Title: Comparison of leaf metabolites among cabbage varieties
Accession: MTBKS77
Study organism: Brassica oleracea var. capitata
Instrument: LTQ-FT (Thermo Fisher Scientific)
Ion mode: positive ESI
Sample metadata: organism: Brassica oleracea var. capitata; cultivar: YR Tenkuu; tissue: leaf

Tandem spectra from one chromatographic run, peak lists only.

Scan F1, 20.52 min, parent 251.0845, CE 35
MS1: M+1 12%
130.0617 999
175.1295 18
195.2364 23
204.8198 23
209.9815 47
227.8298 10
233.1603 45
235.0206 55

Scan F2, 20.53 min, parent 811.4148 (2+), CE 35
666.1473 136
666.9431 29
679.8550 200
680.4971 312
722.7198 111
723.4612 35
728.2264 27
736.6750 999
737.5272 136
788.1896 171
789.0726 41
793.1528 52
793.8936 45
801.8331 41
994.4944 42
1065.5317 63
1066.5000 45
1164.5991 118
1165.6040 114
1166.6571 42
1221.6602 48
1222.6135 55

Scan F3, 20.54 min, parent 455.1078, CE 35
158.0907 12
162.0875 16
179.1815 96
181.9607 20
206.0279 50
221.0491 44
223.0691 39
250.9563 52
256.2031 31
274.0674 17
292.1146 62
307.9966 28
309.1082 286
326.0392 999
380.0476 140
437.0929 33

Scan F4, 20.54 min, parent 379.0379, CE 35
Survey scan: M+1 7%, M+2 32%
309.9833 324
310.9719 999

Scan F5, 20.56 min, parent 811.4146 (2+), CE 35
308.2832 35
666.1867 140
679.8167 163
680.4980 536
722.7790 159
723.5980 45
728.1293 44
736.3245 340
736.9923 999
737.9963 56
788.1429 162
788.8527 66
793.3447 100
793.9736 39
801.8104 52
1065.4017 64
1066.4713 72
1164.5450 132
1165.5574 177
1166.5555 52
1221.6033 57
1222.6035 66

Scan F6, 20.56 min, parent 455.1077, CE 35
145.1354 13
157.9839 19
162.1376 25
179.1581 84
182.1324 18
199.1373 12
206.0527 57
221.0315 39
223.0782 40
251.0446 64
256.1813 17
274.2239 16
292.2146 76
308.2270 44
309.0517 316
326.0622 999
380.0437 135
437.1591 18

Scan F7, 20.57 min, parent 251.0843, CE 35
99.1272 28
117.0914 57
120.0619 35
130.0704 999
130.9690 64
134.0074 51
139.1555 80
144.0181 44
175.2112 141
187.0311 53
192.2264 22
195.0172 98
204.9677 440
207.2489 156
209.1288 59
210.1095 277
219.1158 70
223.1770 436
233.0875 767
235.0800 765
236.0998 91
241.2426 31

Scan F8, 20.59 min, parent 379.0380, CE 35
309.9715 302
310.9709 999

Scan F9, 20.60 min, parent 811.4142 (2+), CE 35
665.7714 88
666.5103 131
680.0886 632
680.9989 114
722.6557 158
723.6896 48
727.9490 79
736.3672 512
737.0267 999
737.9593 62
787.8676 79
788.5545 213
793.2263 71
794.0392 42
994.4742 41
1065.5115 81
1066.5571 60
1164.5597 177
1165.6031 133
1166.6995 49
1221.5325 52
1222.5590 51

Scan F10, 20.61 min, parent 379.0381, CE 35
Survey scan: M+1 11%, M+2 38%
309.9927 309
310.9609 999

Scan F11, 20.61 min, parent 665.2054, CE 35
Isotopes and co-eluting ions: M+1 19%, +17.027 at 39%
212.0606 66
221.0378 105
302.9969 83
309.2119 121
311.3462 186
339.4193 584
345.9229 174
444.1783 80
453.6868 112
486.0986 144
503.3532 100
504.3416 90
514.1529 364
516.4305 126
575.5464 83
585.5613 77
607.2534 556
630.3058 76
637.2314 87
641.8439 110
647.0855 999
647.7117 175

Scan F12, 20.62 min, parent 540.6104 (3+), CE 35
236.9906 309
243.0635 72
277.0906 545
308.2520 190
360.4451 200
361.9987 158
367.3606 170
393.2543 230
407.2158 376
419.1958 96
422.2693 242
441.9742 121
477.3768 546
482.5632 128
483.5325 78
485.5328 334
521.0414 127
522.1833 999
523.0992 546
736.5124 866
868.9999 182
994.5937 181

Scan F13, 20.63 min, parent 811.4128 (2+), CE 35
665.7880 66
666.5172 71
680.0772 480
680.9487 78
722.6702 117
723.5667 32
727.9140 71
736.5789 999
737.4916 208
788.1619 173
788.9312 58
793.5276 104
802.0788 43
994.4749 32
995.4785 24
1065.5681 73
1066.5349 40
1164.6528 106
1165.6355 93
1166.5657 40
1221.6594 65
1222.6060 43

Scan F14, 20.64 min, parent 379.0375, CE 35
310.0502 389
310.9616 999

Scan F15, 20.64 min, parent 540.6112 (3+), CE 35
329.2650 321
333.0048 227
378.1573 294
391.0964 230
392.3575 277
395.0982 161
410.9353 200
415.2904 497
447.9892 272
455.8948 401
481.1327 288
482.3823 999
493.7021 176
496.9877 276
512.3535 310
518.6030 691
521.9962 165
523.4854 405
639.3764 191
680.0958 211
736.4341 347
977.3386 688

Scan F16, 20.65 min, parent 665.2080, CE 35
338.9735 754
341.2709 51
398.4050 89
427.0536 81
429.5227 70
430.5299 175
458.5392 248
486.2012 385
503.2737 81
504.0913 114
510.0367 83
514.2846 69
519.5994 86
554.4384 192
560.1340 73
588.2708 131
607.3464 233
617.6537 128
633.9738 145
637.0358 112
646.7790 137
647.3813 999

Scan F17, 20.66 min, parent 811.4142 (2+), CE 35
533.6861 30
666.2067 143
680.1451 453
680.8178 112
722.7012 123
723.4995 46
727.7024 40
736.3651 320
737.0964 999
787.8718 31
788.5583 234
793.2112 49
793.9578 65
994.6179 32
1065.4357 55
1066.4028 62
1164.5671 106
1165.5953 133
1166.6079 64
1221.5492 37
1222.5022 78
1223.6801 31

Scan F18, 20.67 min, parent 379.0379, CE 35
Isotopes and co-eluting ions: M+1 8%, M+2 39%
309.9546 335
310.9545 999

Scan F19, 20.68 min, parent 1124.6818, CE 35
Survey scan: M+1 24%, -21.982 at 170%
863.4619 20
864.5629 23
881.6979 10
898.4531 16
899.5789 16
994.5803 45
995.6716 71
1037.6771 21
1038.6639 34
1062.6932 15
1065.6119 656
1066.6184 999
1067.6288 20
1095.6604 23
1096.5808 32
1105.6421 146
1106.6060 269

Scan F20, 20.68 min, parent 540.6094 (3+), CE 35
219.1992 133
310.9404 64
329.1995 96
366.5117 48
377.6351 56
386.2634 61
409.2451 42
411.8987 56
444.2028 41
459.6540 200
482.2585 88
483.2055 38
496.5025 134
497.6900 52
498.4648 83
509.8206 81
522.0703 191
524.6059 53
525.3849 157
626.4839 45
736.2437 999
736.9688 520

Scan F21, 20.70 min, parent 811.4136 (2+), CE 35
308.1749 32
666.1135 98
680.0960 450
680.9070 68
722.5814 119
723.5240 35
727.6920 39
728.5385 32
736.6009 999
737.4433 166
788.1873 194
789.0117 40
793.2206 80
801.7577 51
994.3976 46
1065.5288 73
1066.6493 39
1164.5923 151
1165.5668 99
1166.6310 40
1221.5217 54
1222.5551 48

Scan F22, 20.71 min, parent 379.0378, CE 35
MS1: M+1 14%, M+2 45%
310.0126 302
310.9927 999

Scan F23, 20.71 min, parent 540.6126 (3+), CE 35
189.2520 211
219.2637 999
236.9985 376
291.2064 161
320.5601 111
327.7809 232
362.3952 158
373.1277 162
379.3705 111
381.0663 212
418.6661 215
441.1564 101
458.3435 286
482.3785 415
495.5480 181
497.3140 177
510.6624 266
523.1525 396
670.7670 345
680.5513 81
736.5981 317
761.3074 215

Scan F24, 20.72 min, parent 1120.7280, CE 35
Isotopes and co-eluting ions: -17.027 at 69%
487.3117 270
667.1664 354
766.8868 295
784.6415 257
811.1738 359
835.7512 419
858.2897 354
877.7574 342
879.0580 327
889.6865 742
895.1329 211
982.0110 211
987.6792 234
988.7235 285
989.9673 999
1008.1890 918
1010.7500 280
1018.0500 354
1039.5630 212
1077.8527 589
1084.4524 443
1093.5299 696

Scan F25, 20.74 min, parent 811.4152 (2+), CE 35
666.1981 106
666.9887 22
680.1784 475
681.0430 81
722.6868 119
723.6689 24
727.8190 33
736.6293 999
737.4996 217
788.2551 177
789.0806 59
793.1878 56
794.1207 40
801.7956 46
994.4142 36
1065.5139 53
1066.5546 59
1164.5376 130
1165.6465 112
1166.6208 26
1221.5850 37
1222.6006 65

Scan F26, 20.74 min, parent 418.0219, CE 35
210.0406 16
288.9964 126
339.0711 999
342.9973 11

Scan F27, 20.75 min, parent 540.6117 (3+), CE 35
189.2590 49
219.3375 105
235.9860 98
260.4973 47
278.3341 112
310.1393 289
367.2734 162
406.2714 133
481.0496 137
482.4234 280
483.1500 118
511.3423 74
513.5517 174
522.2289 202
524.7428 211
525.9031 106
526.8293 83
527.4811 97
542.9481 221
736.4387 999

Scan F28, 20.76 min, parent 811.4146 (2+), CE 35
665.8471 54
666.4805 120
680.1686 464
680.9871 95
722.3284 36
722.9451 99
723.6463 38
736.6555 999
737.4647 279
788.2177 183
788.9010 49
793.2148 38
793.8806 45
801.8466 36
994.5043 36
1065.5359 59
1066.5520 64
1164.5869 114
1165.5702 156
1166.5621 39
1221.5767 45
1222.5908 60

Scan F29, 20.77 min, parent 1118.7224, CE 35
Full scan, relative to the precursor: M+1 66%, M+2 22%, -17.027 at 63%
650.3994 156
666.3416 151
674.2566 377
820.6262 153
894.4055 999
1010.6241 539
1085.9974 151

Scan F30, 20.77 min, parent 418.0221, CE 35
210.1226 17
289.0352 135
339.0100 999

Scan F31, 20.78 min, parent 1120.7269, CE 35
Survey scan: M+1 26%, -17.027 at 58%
350.2192 95
462.4386 56
523.8752 81
614.0690 195
677.9902 104
747.6866 88
777.8160 226
784.4556 101
798.7123 139
809.4196 86
863.4398 108
864.0831 86
877.8422 142
879.7727 53
898.5977 117
952.0850 59
976.6763 64
990.1870 999
994.8031 54
1007.6246 177
1010.9158 124
1046.7382 107

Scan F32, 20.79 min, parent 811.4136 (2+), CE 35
666.0869 142
679.8199 328
680.5168 457
722.7404 152
723.5746 44
728.1041 44
736.3079 547
737.0574 999
737.9497 58
788.0904 173
788.9464 69
793.2619 69
794.0265 68
801.8110 53
994.5120 41
1065.6747 112
1066.6061 70
1164.4980 187
1165.5900 183
1166.6007 47
1221.5952 92
1222.6011 81

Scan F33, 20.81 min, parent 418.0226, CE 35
210.1204 15
288.8855 105
339.0354 999

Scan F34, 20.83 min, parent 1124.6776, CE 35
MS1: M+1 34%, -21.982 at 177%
863.5820 20
864.5365 16
881.5890 10
898.6471 14
899.5957 22
948.6786 13
949.7472 16
994.5780 73
995.6277 70
1037.6846 39
1038.6985 37
1061.7354 11
1062.7570 18
1065.6409 882
1066.6475 999
1067.5591 11
1095.6216 34
1096.7290 44
1105.6559 200
1106.6287 274

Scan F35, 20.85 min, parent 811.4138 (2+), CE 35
666.1268 121
666.9418 32
679.8419 282
680.5378 464
722.7008 179
728.2994 51
736.3607 482
737.0325 999
737.9637 44
788.2167 181
789.0518 54
793.7593 101
801.7059 31
994.3555 34
995.3491 34
1065.5879 98
1066.6265 46
1164.5674 185
1165.5858 137
1166.6211 41
1221.6147 51
1222.6310 73

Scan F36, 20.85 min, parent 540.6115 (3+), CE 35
236.6430 123
281.1907 164
282.3162 149
286.3819 132
311.9349 126
332.5579 221
333.4980 269
401.1852 77
408.5305 171
411.0592 62
461.0527 236
463.9957 121
471.8589 122
491.7631 358
492.9855 247
511.2606 132
523.0406 999
525.2685 108
542.3485 136
661.6151 118
736.3957 747
769.4489 268

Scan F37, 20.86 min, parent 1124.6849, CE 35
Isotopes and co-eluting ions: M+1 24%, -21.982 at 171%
863.5426 26
864.5328 22
898.5765 14
899.5530 13
949.6620 12
994.6138 49
995.5863 72
1037.7386 24
1038.7747 34
1062.8188 17
1065.6586 739
1066.6460 999
1067.5956 13
1095.5798 25
1096.7043 31
1105.6725 148
1106.6326 270

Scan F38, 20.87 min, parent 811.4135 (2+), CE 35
666.1981 139
680.1135 503
680.9953 106
722.3946 65
723.0679 82
727.7298 34
736.6582 999
737.4763 221
788.1990 177
789.0046 32
793.1786 56
793.9321 51
801.7250 49
994.4377 27
995.4460 35
1065.4795 61
1066.4321 44
1164.5452 139
1165.5979 125
1166.6660 31
1221.5295 53
1222.5980 61

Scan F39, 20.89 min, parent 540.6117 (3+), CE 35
176.2764 121
185.2760 124
271.2078 76
332.1332 102
377.2294 269
378.5474 79
406.1681 73
408.3349 90
435.5122 76
452.3983 85
454.4734 42
480.2663 156
494.4308 95
495.5346 39
513.1554 112
520.8353 99
521.8851 237
523.0944 563
523.7462 83
642.5761 51
736.4387 999
1048.7461 163

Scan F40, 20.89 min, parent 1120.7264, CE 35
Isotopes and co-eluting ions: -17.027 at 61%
360.3604 172
556.4890 579
719.5002 118
734.3138 213
766.4766 253
778.4788 609
781.2117 191
784.4587 205
789.9958 252
793.8051 169
796.7057 267
826.8171 126
832.7438 204
835.6788 179
877.9376 245
879.7629 404
890.1874 936
930.1152 855
940.2805 160
967.9597 226
989.9895 999
1093.4994 176

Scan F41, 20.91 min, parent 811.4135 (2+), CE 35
308.2763 45
665.8224 85
666.5459 157
679.8185 380
680.5170 462
722.7386 202
727.9419 62
736.3503 738
737.0267 999
787.8885 124
788.5916 186
793.2388 119
794.0704 75
801.8050 99
994.5186 59
1065.5146 97
1066.4595 81
1164.5792 209
1165.5828 163
1166.6250 52
1221.7017 81
1222.6497 90

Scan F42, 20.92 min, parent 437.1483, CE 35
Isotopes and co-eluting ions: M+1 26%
130.1815 11
179.1021 16
308.0495 999

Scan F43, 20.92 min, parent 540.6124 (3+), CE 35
205.0803 176
272.2047 234
274.1063 187
305.1297 395
411.0073 100
428.4399 400
451.0529 309
456.0814 382
464.1994 321
466.2297 229
490.4385 133
497.2433 804
507.2612 120
521.8820 234
523.3978 303
590.2078 321
678.5189 934
679.5361 234
736.5749 677
745.5540 999
868.7346 281
1065.6589 160

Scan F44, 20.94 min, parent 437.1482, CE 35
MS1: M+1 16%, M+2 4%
130.1396 14
179.1527 18
308.1165 999

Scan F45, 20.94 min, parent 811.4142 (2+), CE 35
666.0833 120
667.0132 36
680.1022 470
680.9719 85
722.6696 104
728.2114 53
736.6470 999
737.5449 162
787.8860 69
788.5499 133
792.7726 23
793.6614 67
801.8884 58
994.5073 39
1065.5491 74
1066.5083 43
1164.5710 156
1165.5640 105
1166.5730 29
1221.5836 59
1222.5974 45
1223.6204 22

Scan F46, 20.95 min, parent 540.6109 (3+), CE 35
188.0314 146
227.4830 176
336.2050 71
371.2311 96
392.1373 162
421.0374 95
425.0699 101
442.2291 66
463.0600 64
480.4326 215
486.3285 69
497.1772 89
498.1497 133
504.2327 240
522.1696 78
590.5751 367
626.4105 117
647.4772 167
704.3680 112
736.1730 999
736.8721 920
1221.7214 165

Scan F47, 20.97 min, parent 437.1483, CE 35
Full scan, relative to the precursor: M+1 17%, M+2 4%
179.1032 19
308.1006 999

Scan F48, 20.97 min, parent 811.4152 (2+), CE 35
665.8307 62
666.5972 80
680.1000 451
680.9284 69
722.6950 109
723.6105 29
727.7391 34
736.6215 999
737.4376 203
788.1592 178
789.0529 41
793.1829 56
793.9125 52
802.0663 28
994.4827 39
1065.4818 54
1066.5513 44
1164.5105 138
1165.6263 109
1166.6118 32
1221.5748 58
1222.6566 56

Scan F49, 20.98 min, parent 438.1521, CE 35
130.1541 11
179.1794 21
180.2055 12
308.0693 809
309.0809 999

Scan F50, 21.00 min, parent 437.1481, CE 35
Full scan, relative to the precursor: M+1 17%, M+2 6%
130.1183 10
179.1117 19
308.1097 999

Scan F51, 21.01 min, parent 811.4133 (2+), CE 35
666.0818 113
666.9775 28
680.0752 502
680.8644 68
722.7030 128
723.5633 23
727.8658 49
736.6014 999
737.4320 161
788.1265 156
788.9037 33
793.1484 56
794.0727 56
801.7757 52
994.4822 42
1065.5112 60
1066.5494 41
1164.5509 153
1165.6411 102
1166.6066 34
1221.5681 63
1222.6310 39

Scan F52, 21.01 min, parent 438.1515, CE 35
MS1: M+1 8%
130.1157 12
179.1430 26
180.0111 11
308.1385 962
309.1320 999

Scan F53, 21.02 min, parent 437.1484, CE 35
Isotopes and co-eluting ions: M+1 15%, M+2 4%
130.1605 12
179.2076 19
308.1268 999

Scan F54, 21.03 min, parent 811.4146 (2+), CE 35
308.2900 33
666.2122 136
666.9704 42
680.0874 612
680.8591 132
722.7686 156
723.5005 43
728.1334 85
736.7062 999
737.5450 335
787.8567 77
788.6254 182
793.3091 99
794.0685 44
801.7982 83
1065.5516 71
1066.5570 70
1164.5057 161
1165.5806 158
1166.6619 57
1221.5481 87
1222.5720 94

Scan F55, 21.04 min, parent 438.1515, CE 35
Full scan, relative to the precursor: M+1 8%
179.1212 20
308.1267 783
309.1086 999

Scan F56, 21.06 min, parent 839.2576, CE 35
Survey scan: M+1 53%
291.1506 75
309.1024 318
333.0596 15
351.0329 110
369.1507 999
471.1015 859
514.7505 47
531.1254 43
625.3279 20
677.0495 75
694.2628 17
695.0363 15
708.7530 37
765.4805 17
767.1461 16
776.8859 15
790.6758 46
793.9720 15
803.2255 34
808.5280 18
820.2413 28
824.7106 61

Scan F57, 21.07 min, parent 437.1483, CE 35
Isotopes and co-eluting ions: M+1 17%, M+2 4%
179.1411 18
308.0665 999

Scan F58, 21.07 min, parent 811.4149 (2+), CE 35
666.1484 142
666.8825 25
680.0873 527
681.0656 99
722.6356 121
723.5156 20
727.7473 37
728.6129 27
736.6503 999
737.4554 271
788.1358 190
788.9662 59
793.4886 117
801.7791 36
994.4641 47
1065.4519 78
1066.4661 58
1164.6980 140
1165.5640 116
1166.5481 46
1221.5685 58
1222.5776 63

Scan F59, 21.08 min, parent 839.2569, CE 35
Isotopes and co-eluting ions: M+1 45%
291.0595 48
309.1033 290
315.0870 38
351.1511 133
369.1010 999
435.8709 26
452.9193 31
471.1016 763
515.1100 80
676.2854 16
677.1352 82
680.3397 29
693.1017 22
693.8962 18
708.2596 119
751.0078 18
765.0057 47
795.2243 16
804.4039 22
809.2748 42
820.4542 19
821.7979 23

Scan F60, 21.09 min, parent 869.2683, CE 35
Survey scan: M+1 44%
291.2241 17
320.9702 52
333.0111 29
339.1541 490
351.0444 86
369.1972 999
373.1411 19
387.0867 19
490.8924 46
500.9800 521
509.7184 13
531.1293 25
542.9506 15
625.2609 25
653.1462 14
687.4005 36
706.8823 143
772.6467 27
794.3849 35
796.3902 14
823.6446 34
859.6989 29
